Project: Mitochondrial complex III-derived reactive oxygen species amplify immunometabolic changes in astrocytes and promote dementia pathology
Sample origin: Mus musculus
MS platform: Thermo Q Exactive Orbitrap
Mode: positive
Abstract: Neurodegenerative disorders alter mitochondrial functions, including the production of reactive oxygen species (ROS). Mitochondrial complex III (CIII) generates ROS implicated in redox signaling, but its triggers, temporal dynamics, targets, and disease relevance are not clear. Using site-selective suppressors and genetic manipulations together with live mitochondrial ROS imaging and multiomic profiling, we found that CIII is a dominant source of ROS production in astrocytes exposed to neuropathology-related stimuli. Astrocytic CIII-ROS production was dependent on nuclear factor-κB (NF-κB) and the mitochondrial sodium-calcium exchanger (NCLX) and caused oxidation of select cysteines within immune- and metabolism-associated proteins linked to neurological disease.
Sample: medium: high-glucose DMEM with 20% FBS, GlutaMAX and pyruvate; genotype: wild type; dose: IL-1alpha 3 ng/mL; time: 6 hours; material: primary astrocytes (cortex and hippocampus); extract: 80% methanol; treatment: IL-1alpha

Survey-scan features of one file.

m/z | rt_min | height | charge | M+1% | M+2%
79.021 | 3.16 | 5.9e7 | - | - | -
81.017 | 3.16 | 3.2e6 | - | - | -
98.071 | 3.16 | 5.9e5 | - | - | -
123.055 | 3.18 | 2.7e6 | - | - | -
157.035 | 3.22 | 7.9e5 | 1 | 5 | 10
80.020 | 3.22 | 7.4e5 | - | - | -
202.038 | 3.22 | 7.0e5 | - | - | -
124.087 | 3.22 | 6.5e5 | - | - | -
81.017 | 3.25 | 4.5e6 | 1 | 2 | -
79.019 | 3.25 | 5.4e5 | - | - | -
120.048 | 3.27 | 5.3e6 | 1 | 4 | 5
79.021 | 3.31 | 8.2e7 | 1 | 2 | -
79.021 | 3.40 | 6.4e7 | 1 | 0 | 5
123.055 | 3.42 | 1.3e7 | 1 | 7 | -
83.060 | 3.44 | 3.3e6 | - | - | -
83.060 | 3.59 | 3.2e6 | - | - | -
83.060 | 3.70 | 3.2e6 | - | - | -
81.045 | 4.01 | 1.5e6 | - | - | -
83.060 | 4.04 | 4.5e6 | - | - | -
152.070 | 4.04 | 9.0e5 | - | - | -
81.045 | 4.10 | 1.5e6 | - | - | -
152.070 | 4.17 | 1.6e6 | 1 | 9 | -
170.081 | 4.19 | 1.9e7 | 1 | 9 | 1
134.060 | 4.19 | 5.1e5 | 1 | 11 | -
79.021 | 4.21 | 5.0e6 | - | - | -
83.060 | 4.23 | 4.5e6 | - | - | -
95.060 | 4.30 | 5.5e5 | - | - | -
81.045 | 4.32 | 1.6e6 | - | - | -
355.063 | 4.49 | 1.1e6 | 1 | 21 | 4
123.055 | 4.51 | 5.9e5 | - | - | -
246.169 | 4.54 | 1.8e6 | 1 | 14 | -
81.045 | 4.56 | 1.5e6 | - | - | -
124.087 | 4.60 | 9.1e5 | - | - | -
247.166 | 4.67 | 7.4e5 | - | - | -
130.159 | 4.76 | 4.0e6 | 1 | 8 | -
83.060 | 4.87 | 3.8e6 | - | - | -
165.051 | 4.89 | 5.6e6 | - | - | -
81.045 | 4.91 | 1.4e6 | - | - | -
83.060 | 5.11 | 3.7e6 | - | - | -
232.154 | 5.18 | 3.5e6 | 1 | 13 | 1
83.060 | 5.20 | 3.9e6 | - | - | -
134.117 | 5.38 | 5.7e5 | 1 | 8 | -
83.060 | 5.40 | 3.6e6 | - | - | -
81.045 | 5.57 | 1.3e6 | - | - | -
114.066 | 5.72 | 3.0e7 | 1 | 4 | -
227.125 | 5.72 | 1.8e6 | 1 | 8 | -
136.048 | 5.72 | 1.1e6 | 1 | 4 | -
172.119 | 5.75 | 1.3e6 | 1 | 7 | -
98.071 | 5.79 | 1.2e6 | - | - | -
124.087 | 5.79 | 7.7e5 | - | - | -
81.045 | 5.85 | 1.3e6 | - | - | -
124.087 | 5.88 | 8.0e5 | - | - | -
146.117 | 5.92 | 1.8e6 | 1 | 7 | -
83.060 | 5.94 | 3.9e6 | - | - | -
247.003 | 5.94 | 4.8e5 | 1 | 13 | -
218.138 | 5.96 | 8.5e6 | 1 | 11 | 1
206.027 | 6.03 | 6.4e5 | - | - | -
83.060 | 6.05 | 3.9e6 | - | - | -
158.117 | 6.05 | 3.3e6 | 1 | 9 | -
83.060 | 6.18 | 3.6e6 | - | - | -
189.073 | 6.20 | 1.3e6 | 1 | 7 | -
137.046 | 6.33 | 3.0e6 | 1 | 6 | -
159.028 | 6.35 | 1.0e6 | 1 | 6 | -
184.056 | 6.42 | 9.1e5 | - | - | -
225.083 | 6.42 | 5.6e5 | 1 | 15 | 13
144.102 | 6.61 | 1.2e6 | 1 | 8 | -
152.047 | 6.61 | 5.2e5 | 1 | 7 | 31
83.060 | 6.65 | 4.5e6 | - | - | -
124.024 | 6.65 | 6.4e5 | - | - | -
262.164 | 6.67 | 1.4e6 | 1 | 13 | -
311.084 | 6.67 | 4.7e5 | - | - | -
166.086 | 6.71 | 9.2e7 | 1 | 10 | -
120.081 | 6.71 | 2.3e7 | 1 | 9 | -
207.112 | 6.71 | 1.4e6 | 1 | 13 | -
518.212 | 6.71 | 8.3e5 | 1 | 41 | 14
118.065 | 6.71 | 7.9e5 | 1 | 9 | 5
144.080 | 6.71 | 5.8e5 | 1 | 9 | -
190.086 | 6.71 | 5.6e5 | 1 | 14 | -
413.155 | 6.71 | 5.0e5 | 1 | 25 | 11
103.054 | 6.71 | 4.7e5 | 1 | 11 | -
289.102 | 6.73 | 1.8e6 | 1 | 19 | 14
86.096 | 6.79 | 1.2e6 | - | - | -
98.071 | 6.79 | 1.1e6 | - | - | -
114.091 | 6.85 | 8.9e5 | - | - | -
86.096 | 6.87 | 1.0e7 | - | - | -
132.096 | 6.87 | 5.1e5 | - | - | -
98.071 | 6.89 | 1.2e6 | - | - | -
204.123 | 6.93 | 6.3e7 | 1 | 10 | 1
132.102 | 6.95 | 1.3e8 | 1 | 7 | -
86.096 | 6.95 | 1.1e7 | 1 | 6 | -
173.128 | 6.95 | 2.2e6 | 1 | 11 | -
106.086 | 6.95 | 1.6e6 | - | - | -
345.186 | 6.95 | 1.1e6 | 1 | 23 | 15
119.089 | 6.97 | 1.1e6 | - | - | -
416.259 | 6.97 | 8.5e5 | 1 | 31 | 12
326.192 | 6.97 | 6.7e5 | 1 | 24 | 16
133.099 | 6.97 | 4.8e5 | 1 | 6 | -
255.118 | 6.99 | 3.1e6 | 1 | 15 | 14
130.086 | 6.99 | 7.3e5 | 1 | 7 | 19
83.060 | 7.01 | 4.4e6 | - | - | -
118.082 | 7.07 | 4.9e5 | - | - | -
118.086 | 7.12 | 8.2e7 | 1 | 0 | -
176.139 | 7.12 | 9.7e6 | 1 | 7 | -
119.089 | 7.12 | 4.7e6 | 1 | 2 | -
140.068 | 7.12 | 1.1e6 | 1 | 6 | -
220.117 | 7.16 | 5.0e6 | 1 | 10 | 1
98.071 | 7.18 | 1.1e6 | - | - | -
83.060 | 7.20 | 3.6e6 | - | - | -
242.099 | 7.20 | 1.0e6 | 1 | 11 | -
315.165 | 7.22 | 5.1e5 | 1 | 15 | -
198.087 | 7.30 | 5.4e6 | 1 | 9 | 1
83.060 | 7.30 | 3.8e6 | - | - | -
248.149 | 7.30 | 2.5e6 | 1 | 12 | -
81.045 | 7.30 | 1.1e6 | - | - | -
277.100 | 7.30 | 8.9e5 | 1 | 17 | -
345.186 | 7.30 | 8.6e5 | 1 | 24 | -
132.107 | 7.30 | 7.7e5 | 1 | 6 | 64
326.192 | 7.30 | 5.6e5 | 1 | 20 | 10
86.096 | 7.32 | 1.1e7 | 1 | 5 | -
133.105 | 7.32 | 7.5e6 | 1 | 3 | -
416.259 | 7.32 | 7.9e5 | 1 | 29 | 13
132.097 | 7.32 | 7.2e5 | - | - | -
132.097 | 7.32 | 5.5e5 | - | - | -
132.106 | 7.34 | 6.5e5 | 1 | 7 | 76
104.070 | 7.36 | 4.7e5 | - | - | -
86.096 | 7.38 | 1.0e7 | - | - | -
162.076 | 7.40 | 1.1e6 | 1 | 6 | -
98.071 | 7.40 | 1.0e6 | - | - | -
79.021 | 7.40 | 7.2e5 | - | - | -
205.055 | 7.48 | 5.8e5 | 1 | 12 | 14
205.097 | 7.69 | 8.6e6 | 1 | 12 | 1
188.070 | 7.69 | 4.2e6 | 1 | 13 | -
150.058 | 7.74 | 2.3e7 | 1 | 0 | 5
165.051 | 7.74 | 1.9e7 | - | - | -
133.032 | 7.74 | 3.2e6 | 1 | 5 | 4
151.061 | 7.74 | 1.2e6 | 1 | 2 | 5
204.134 | 7.74 | 1.1e6 | 1 | 10 | -
114.091 | 7.74 | 8.3e5 | - | - | -
104.053 | 7.74 | 8.3e5 | 1 | 4 | 4
232.048 | 7.76 | 1.1e6 | 1 | 12 | 16
254.030 | 7.78 | 4.7e5 | 1 | 14 | 15
141.066 | 7.80 | 5.0e5 | 1 | 7 | -
83.060 | 7.92 | 3.2e6 | - | - | -
104.070 | 7.99 | 7.7e5 | - | - | -
203.139 | 7.99 | 6.0e5 | 1 | 11 | -
236.037 | 8.01 | 7.9e5 | 1 | 13 | 13
72.081 | 8.22 | 2.1e6 | - | - | -
116.070 | 8.24 | 7.0e6 | - | - | -
241.103 | 8.28 | 2.3e6 | 1 | 12 | 14
263.085 | 8.28 | 8.6e5 | 1 | 14 | 15
118.086 | 8.30 | 5.6e7 | 1 | 0 | -
119.089 | 8.30 | 3.2e6 | 1 | 3 | -
72.081 | 8.30 | 2.7e6 | 1 | 6 | -
159.113 | 8.30 | 6.2e5 | 1 | 8 | 5
317.155 | 8.30 | 4.5e5 | 1 | 23 | 14
116.070 | 8.36 | 3.0e7 | 1 | 0 | -
170.092 | 8.36 | 2.8e6 | 1 | 8 | 1
117.074 | 8.38 | 1.7e6 | 1 | 4 | -
239.087 | 8.38 | 7.9e5 | 1 | 12 | 15
104.107 | 8.42 | 1.8e6 | - | - | -
79.021 | 8.42 | 5.3e5 | - | - | -
104.107 | 8.46 | 7.9e6 | - | - | -
206.077 | 8.55 | 1.0e7 | 1 | 11 | 15
183.061 | 8.55 | 1.3e6 | - | - | -
223.041 | 8.57 | 6.4e5 | - | - | -
229.154 | 8.57 | 4.9e5 | 1 | 12 | -
144.982 | 8.69 | 6.1e5 | - | - | -
83.060 | 8.76 | 3.3e6 | - | - | -
104.107 | 8.78 | 3.5e7 | - | - | -
189.087 | 8.78 | 5.1e5 | 1 | 7 | -
162.112 | 8.80 | 4.1e7 | 1 | 8 | 1
160.133 | 8.80 | 3.7e6 | 1 | 9 | 1
146.117 | 8.82 | 4.9e6 | 1 | 7 | -
136.075 | 8.82 | 1.3e6 | - | - | -
124.024 | 8.86 | 1.1e6 | - | - | -
104.103 | 8.86 | 8.6e5 | - | - | -
104.107 | 8.92 | 2.2e8 | 1 | 6 | -
305.097 | 8.92 | 9.0e5 | 1 | 20 | 12
105.104 | 8.92 | 7.5e5 | 1 | 6 | -
243.183 | 8.92 | 6.2e5 | 1 | 11 | 34
165.051 | 8.94 | 2.3e7 | 1 | 4 | 15
166.051 | 8.94 | 2.6e6 | 1 | 2 | 10
136.075 | 8.94 | 2.5e6 | 1 | 9 | -
384.113 | 8.94 | 9.4e5 | 1 | 25 | 13
184.045 | 8.94 | 9.0e5 | 1 | 14 | 16
104.110 | 8.96 | 1.5e6 | - | - | -
182.081 | 8.98 | 2.6e7 | 1 | 10 | -
225.072 | 8.98 | 2.7e6 | 1 | 11 | 14
123.044 | 8.98 | 6.4e5 | 1 | 7 | -
263.060 | 9.00 | 2.8e6 | 1 | 13 | 15
124.024 | 9.00 | 1.1e6 | - | - | -
307.062 | 9.00 | 5.5e5 | 1 | 30 | -
265.111 | 9.02 | 3.7e6 | 1 | 10 | 5
203.052 | 9.04 | 6.1e5 | - | - | -
122.071 | 9.04 | 5.4e5 | 1 | 8 | 8
79.021 | 9.06 | 5.1e5 | - | - | -
139.050 | 9.10 | 8.3e5 | 1 | 5 | -
132.102 | 9.12 | 6.2e5 | - | - | -
170.092 | 9.18 | 3.0e6 | 1 | 8 | 1
118.086 | 9.27 | 1.0e7 | 1 | 6 | -
175.107 | 9.27 | 1.5e6 | 1 | 8 | -
218.113 | 9.35 | 3.1e6 | 1 | 8 | 1
205.068 | 9.35 | 2.4e6 | 1 | 8 | -
240.095 | 9.35 | 4.6e5 | 1 | 9 | -
265.076 | 9.37 | 1.1e6 | 1 | 13 | 13
98.071 | 9.37 | 7.9e5 | - | - | -
287.058 | 9.37 | 5.4e5 | 1 | 17 | -
130.086 | 9.46 | 2.0e6 | 1 | 7 | -
104.070 | 9.48 | 2.1e6 | - | - | -
106.086 | 9.54 | 7.4e5 | 1 | 5 | -
104.070 | 9.56 | 2.9e6 | 1 | 4 | -
285.042 | 9.60 | 7.1e5 | 1 | 15 | 14
229.118 | 9.65 | 1.3e6 | 1 | 11 | -
263.061 | 9.67 | 4.1e6 | 1 | 14 | 13
203.052 | 9.67 | 2.0e6 | 1 | 6 | 1
244.079 | 9.67 | 7.4e5 | 1 | 13 | -
293.071 | 9.67 | 4.7e5 | 2 | 45 | -
234.077 | 9.69 | 2.7e6 | 1 | 8 | 5
105.042 | 9.69 | 9.3e5 | - | - | -
391.101 | 9.69 | 7.0e5 | - | - | -
304.087 | 9.69 | 4.8e5 | 1 | 18 | 15
468.140 | 9.73 | 4.7e5 | - | - | -
280.091 | 9.75 | 1.1e8 | 1 | 9 | 1
230.575 | 9.75 | 1.5e6 | 2 | 26 | -
221.018 | 9.75 | 1.1e6 | - | - | -
491.179 | 9.75 | 6.2e5 | - | - | -
296.065 | 9.77 | 8.3e6 | 1 | 9 | 6
270.092 | 9.77 | 9.3e5 | - | - | -
409.629 | 9.77 | 6.6e5 | - | - | -
397.645 | 9.79 | 1.7e7 | 2 | 38 | -
83.060 | 9.79 | 4.5e6 | - | - | -
537.681 | 9.79 | 5.9e5 | 1 | 55 | -
597.202 | 9.79 | 4.8e5 | - | - | -
132.065 | 9.80 | 6.5e6 | - | - | -
104.107 | 9.80 | 3.7e6 | 1 | 7 | -
340.100 | 9.80 | 1.9e6 | 1 | 17 | 14
336.087 | 9.80 | 8.3e5 | - | - | -
537.194 | 9.82 | 2.9e7 | 1 | 18 | 4
284.106 | 9.82 | 5.3e5 | - | - | -
362.082 | 9.82 | 4.8e5 | - | - | -
258.110 | 9.84 | 3.7e8 | 1 | 9 | 1
526.197 | 9.84 | 5.9e7 | 2 | 50 | -
654.747 | 9.84 | 1.4e7 | 2 | 57 | -
794.296 | 9.84 | 3.4e6 | 1 | 32 | 8
259.107 | 9.84 | 1.4e6 | - | - | -
665.745 | 9.84 | 9.4e5 | 2 | 49 | -
184.073 | 9.84 | 6.6e5 | - | - | -
72.748 | 9.84 | 5.4e5 | - | - | -
515.212 | 9.86 | 1.3e7 | 1 | 20 | 4
783.299 | 9.86 | 1.7e6 | 2 | 71 | -
553.168 | 9.86 | 1.6e6 | 1 | 21 | -
316.162 | 9.86 | 1.1e6 | 1 | 15 | -
132.066 | 9.88 | 7.1e6 | 1 | 6 | -
120.065 | 9.88 | 1.5e6 | - | - | -
124.999 | 9.88 | 7.0e5 | - | - | -
389.179 | 9.90 | 7.7e6 | 1 | 13 | 3
247.128 | 9.90 | 5.6e5 | - | - | -
463.180 | 9.92 | 6.5e6 | 2 | 40 | -
668.264 | 9.92 | 1.5e6 | 1 | 23 | -
411.160 | 9.94 | 3.1e6 | 1 | 16 | 2
132.072 | 9.94 | 1.5e6 | - | - | -
334.629 | 9.94 | 1.5e6 | 2 | 35 | -
400.163 | 9.94 | 8.4e5 | 2 | 41 | -
114.066 | 9.94 | 6.3e5 | - | - | -
249.155 | 9.94 | 5.0e5 | - | - | -
596.715 | 9.94 | 4.7e5 | 2 | 68 | -
542.231 | 9.94 | 4.5e5 | - | - | -
269.094 | 9.96 | 6.8e6 | 2 | 27 | -
263.145 | 9.96 | 3.1e6 | 1 | 9 | -
468.164 | 9.96 | 1.4e6 | 2 | 44 | -
656.239 | 9.96 | 1.0e6 | 1 | 33 | 20
132.076 | 9.98 | 2.5e8 | 1 | 0 | -
133.080 | 9.98 | 1.2e7 | 1 | 9 | -
133.074 | 9.98 | 2.8e6 | 1 | 6 | -
408.629 | 9.98 | 1.7e6 | 2 | 46 | -
168.076 | 9.98 | 1.0e6 | 1 | 9 | -
692.250 | 9.98 | 4.9e5 | 1 | 38 | 23
154.058 | 10.00 | 5.0e6 | 1 | 5 | -
339.607 | 10.00 | 1.1e6 | 2 | 43 | -
486.169 | 10.00 | 5.5e5 | 2 | 52 | -
129.066 | 10.02 | 3.9e6 | - | - | -
83.060 | 10.02 | 3.5e6 | - | - | -
132.082 | 10.02 | 2.0e6 | - | - | -
399.136 | 10.02 | 1.7e6 | 1 | 23 | -
136.048 | 10.02 | 1.4e6 | - | - | -
200.072 | 10.02 | 1.1e6 | 2 | 25 | -
90.055 | 10.04 | 2.2e7 | - | - | -
270.586 | 10.04 | 1.5e6 | 2 | 40 | -
217.129 | 10.04 | 8.0e5 | - | - | -
132.083 | 10.04 | 6.2e5 | - | - | -
357.612 | 10.04 | 5.6e5 | 2 | 44 | -
468.140 | 10.04 | 5.5e5 | 1 | 17 | -
74.060 | 10.06 | 2.8e6 | - | - | -
157.074 | 10.06 | 2.4e6 | - | - | -
435.148 | 10.06 | 1.3e6 | 1 | 28 | 12
120.061 | 10.06 | 6.5e5 | - | - | -
102.055 | 10.08 | 7.3e6 | 1 | 5 | -
83.060 | 10.08 | 3.5e6 | - | - | -
380.151 | 10.08 | 1.0e6 | 1 | 20 | 16
98.071 | 10.08 | 9.3e5 | - | - | -
161.092 | 10.08 | 6.8e5 | - | - | -
214.067 | 10.08 | 6.0e5 | - | - | -
120.065 | 10.10 | 9.9e7 | 1 | 4 | 1
163.133 | 10.10 | 3.0e6 | - | - | -
156.067 | 10.10 | 4.7e5 | - | - | -
331.605 | 10.10 | 4.7e5 | 2 | 58 | -
95.060 | 10.10 | 4.6e5 | - | - | -
132.066 | 10.12 | 2.6e6 | - | - | -
441.155 | 10.12 | 7.7e5 | 1 | 26 | -
261.093 | 10.12 | 6.3e5 | - | - | -
521.194 | 10.12 | 5.5e5 | 1 | 34 | 15
194.032 | 10.12 | 4.5e5 | - | - | -
156.076 | 10.14 | 2.9e8 | 1 | 7 | -
90.055 | 10.14 | 4.5e7 | 1 | 3 | -
380.165 | 10.14 | 8.6e6 | 1 | 13 | 3
110.071 | 10.14 | 8.0e6 | 1 | 9 | -
402.147 | 10.14 | 5.0e6 | 1 | 17 | 3
131.081 | 10.14 | 1.4e6 | - | - | -
244.079 | 10.14 | 9.5e5 | - | - | -
178.058 | 10.16 | 1.1e7 | 1 | 7 | 1
102.055 | 10.16 | 7.7e6 | - | - | -
157.074 | 10.16 | 3.1e6 | 1 | 6 | -
199.056 | 10.16 | 4.8e5 | - | - | -
203.052 | 10.18 | 3.9e6 | 1 | 6 | -
156.083 | 10.18 | 2.1e6 | - | - | -
156.082 | 10.18 | 1.6e6 | - | - | -
105.042 | 10.18 | 9.5e5 | - | - | -
81.045 | 10.18 | 8.9e5 | - | - | -
156.068 | 10.18 | 8.1e5 | - | - | -
247.057 | 10.18 | 6.0e5 | - | - | -
175.119 | 10.20 | 4.8e5 | - | - | -
391.101 | 10.22 | 3.4e6 | 1 | 15 | 4
121.069 | 10.22 | 2.7e6 | - | - | -
234.076 | 10.22 | 2.5e6 | - | - | -
251.054 | 10.22 | 1.1e6 | 1 | 12 | 20
390.104 | 10.22 | 9.4e5 | - | - | -
130.086 | 10.22 | 9.4e5 | 1 | 6 | -
104.070 | 10.22 | 8.2e5 | - | - | -
407.074 | 10.22 | 5.0e5 | 1 | 21 | -
196.063 | 10.22 | 4.5e5 | - | - | -
335.094 | 10.24 | 1.7e6 | - | - | -
189.123 | 10.24 | 8.7e5 | 1 | 7 | -
146.092 | 10.24 | 7.5e5 | - | - | -
132.102 | 10.24 | 5.6e5 | - | - | -
241.016 | 10.28 | 6.2e5 | 1 | 9 | 19
312.059 | 10.28 | 4.7e5 | 1 | 17 | 17
118.086 | 10.33 | 8.2e6 | - | - | -
169.058 | 10.33 | 4.5e6 | 1 | 5 | -
229.118 | 10.33 | 2.7e6 | 1 | 11 | 2
349.117 | 10.33 | 6.6e5 | 1 | 11 | -
185.032 | 10.33 | 5.5e5 | 1 | 13 | -
110.027 | 10.35 | 2.5e7 | 1 | 3 | 5
84.044 | 10.35 | 3.4e6 | - | - | -
148.004 | 10.35 | 1.4e6 | - | - | -
198.097 | 10.35 | 1.3e6 | - | - | -
131.118 | 10.35 | 1.1e6 | - | - | -
92.016 | 10.35 | 1.0e6 | - | - | -
114.091 | 10.35 | 9.8e5 | 1 | 8 | -
103.086 | 10.35 | 9.5e5 | - | - | -
252.107 | 10.35 | 8.4e5 | - | - | -
180.086 | 10.35 | 6.6e5 | - | - | -
169.985 | 10.35 | 6.5e5 | - | - | -
235.041 | 10.35 | 6.4e5 | - | - | -
213.098 | 10.35 | 4.9e5 | - | - | -
282.118 | 10.37 | 2.4e6 | 1 | 15 | -
380.111 | 10.37 | 8.9e5 | 1 | 15 | -
192.123 | 10.39 | 8.4e5 | - | - | -
709.071 | 10.41 | 4.9e6 | 1 | 13 | -
336.052 | 10.41 | 1.9e6 | - | - | -
501.052 | 10.41 | 1.1e6 | - | - | -
497.059 | 10.41 | 1.0e6 | - | - | -
551.060 | 10.41 | 6.5e5 | - | - | -
450.047 | 10.41 | 5.9e5 | - | - | -
658.065 | 10.41 | 5.4e5 | - | - | -
395.047 | 10.41 | 5.2e5 | - | - | -
389.056 | 10.41 | 4.8e5 | - | - | -
713.065 | 10.43 | 1.2e7 | 1 | 13 | -
711.068 | 10.43 | 9.7e6 | - | - | -
340.046 | 10.43 | 3.0e6 | - | - | -
446.053 | 10.43 | 2.4e6 | - | - | -
444.056 | 10.43 | 2.1e6 | 1 | 9 | -
448.050 | 10.43 | 1.5e6 | - | - | -
194.009 | 10.43 | 1.5e6 | 1 | 16 | 77
342.043 | 10.43 | 1.3e6 | - | - | -
177.043 | 10.43 | 1.2e6 | - | - | -
179.040 | 10.43 | 1.0e6 | - | - | -
391.052 | 10.43 | 1.0e6 | - | - | -
553.057 | 10.43 | 8.2e5 | - | - | -
660.062 | 10.43 | 5.3e5 | - | - | -
182.033 | 10.45 | 5.1e5 | - | - | -
126.022 | 10.47 | 4.4e7 | 1 | 2 | 5
101.071 | 10.47 | 8.0e6 | 1 | 5 | -
290.134 | 10.47 | 5.4e6 | 1 | 12 | -
167.048 | 10.47 | 3.3e6 | 1 | 4 | -
251.036 | 10.47 | 1.9e6 | - | - | -
147.086 | 10.47 | 1.5e6 | - | - | -
387.035 | 10.47 | 8.2e5 | 2 | 31 | -
130.058 | 10.47 | 5.2e5 | - | - | -
152.983 | 10.47 | 4.6e5 | - | - | -
388.033 | 10.47 | 4.6e5 | - | - | -
